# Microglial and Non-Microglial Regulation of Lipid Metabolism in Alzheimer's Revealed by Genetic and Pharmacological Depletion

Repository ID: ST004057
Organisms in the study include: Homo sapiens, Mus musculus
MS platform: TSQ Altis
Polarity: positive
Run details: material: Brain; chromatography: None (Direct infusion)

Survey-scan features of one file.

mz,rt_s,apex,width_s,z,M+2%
613.1,57,3.7e5,246,-,-
657.5,57,3.3e5,17,-,-
987.7,57,3.3e5,266,-,-
876.6,57,3.2e5,278,-,-
573.7,57,3.2e5,4,-,-
745.8,58,3.7e5,6,-,-
727.5,58,3.6e5,284,-,-
901.4,58,3.3e5,249,-,-
870.9,58,3.2e5,245,-,-
996.6,58,3.1e5,251,-,-
707.6,58,3.1e5,272,-,-
837.6,58,8.6e5,3,-,-
844.5,58,5.4e5,279,-,-
632.6,58,4.3e5,256,-,-
554.4,58,3.6e5,6,-,-
558.6,58,3.5e5,10,-,-
514.7,58,3.4e5,8,-,-
897.5,58,3.4e5,260,-,-
830.1,58,3.4e5,4,-,-
616.9,58,3.3e5,264,-,-
596.9,58,3.3e5,3,-,-
717.3,58,3.2e5,266,-,-
866.9,58,3.2e5,245,-,-
925.5,58,3.1e5,249,-,-
964.2,59,4.5e5,244,-,-
653.3,59,3.9e5,247,-,-
677.5,59,3.9e5,249,1,-
673.2,59,3.8e5,244,-,-
556.3,59,3.7e5,5,-,-
598.7,59,3.5e5,4,-,-
938.6,59,3.4e5,249,-,-
515.5,59,3.3e5,5,-,-
932.6,59,3.1e5,285,-,-
950.5,59,3.1e5,266,-,-
973.4,59,3.1e5,270,-,-
674.0,59,3.0e5,249,-,-
704.4,59,4.7e5,249,-,-
701.2,59,4.6e5,251,-,-
747.0,59,4.1e5,260,-,-
594.7,59,3.9e5,3,-,-
825.4,59,3.6e5,243,-,-
846.2,59,3.3e5,247,-,-
621.3,59,3.1e5,251,-,-
786.6,60,7.0e5,254,-,-
779.5,60,6.4e5,295,-,-
550.7,60,6.1e5,4,-,-
847.3,60,4.2e5,4,-,-
749.5,60,4.2e5,254,-,-
600.7,60,3.9e5,247,-,-
686.7,60,3.9e5,250,-,-
586.2,60,3.5e5,10,-,-
583.5,60,3.4e5,7,-,-
803.1,60,3.3e5,249,-,-
875.5,60,3.3e5,290,-,-
658.6,60,3.2e5,261,-,-
653.8,60,3.2e5,246,-,-
980.5,60,3.2e5,265,-,-
881.4,60,3.2e5,255,-,-
655.2,60,3.1e5,245,-,-
854.2,60,3.6e5,244,-,-
835.1,60,3.5e5,244,-,-
641.9,60,3.1e5,244,-,-
662.3,60,3.1e5,262,-,-
691.6,60,3.1e5,247,-,-
672.5,60,3.1e5,251,-,-
806.3,301,5.4e5,249,-,-
844.3,301,3.3e5,253,-,-
745.5,302,3.7e5,257,-,-
638.3,303,3.2e5,256,-,-
853.5,306,4.8e5,288,-,-
748.7,306,3.1e5,16,-,-
654.3,308,3.2e5,6,-,-
731.9,308,3.1e5,9,-,-
869.5,310,3.8e5,11,-,-
937.5,313,3.4e5,277,-,-
726.6,313,3.1e5,21,-,-
674.4,313,3.0e5,17,-,-
748.4,314,3.8e5,302,-,-
717.6,315,3.1e5,6,-,-
747.8,315,3.1e5,10,-,-
639.7,315,3.4e5,23,-,-
944.9,315,3.3e5,7,-,-
636.0,315,3.2e5,6,-,-
778.2,316,3.1e5,6,-,-
751.7,318,3.4e5,7,-,-
643.2,319,3.0e5,264,-,-
808.3,319,5.4e5,10,1,-
731.1,320,3.4e5,11,-,-
721.5,320,3.1e5,15,-,-
805.5,323,4.7e5,285,-,-
699.4,323,3.1e5,22,-,-
642.0,323,3.2e5,15,-,-
908.6,323,3.2e5,18,-,-
828.0,323,3.1e5,9,-,-
778.5,324,4.8e5,308,-,-
631.2,324,4.5e5,24,-,-
966.5,324,3.5e5,26,-,-
842.8,324,3.1e5,3,-,-
750.1,325,3.9e5,11,-,-
653.7,325,3.1e5,7,-,-
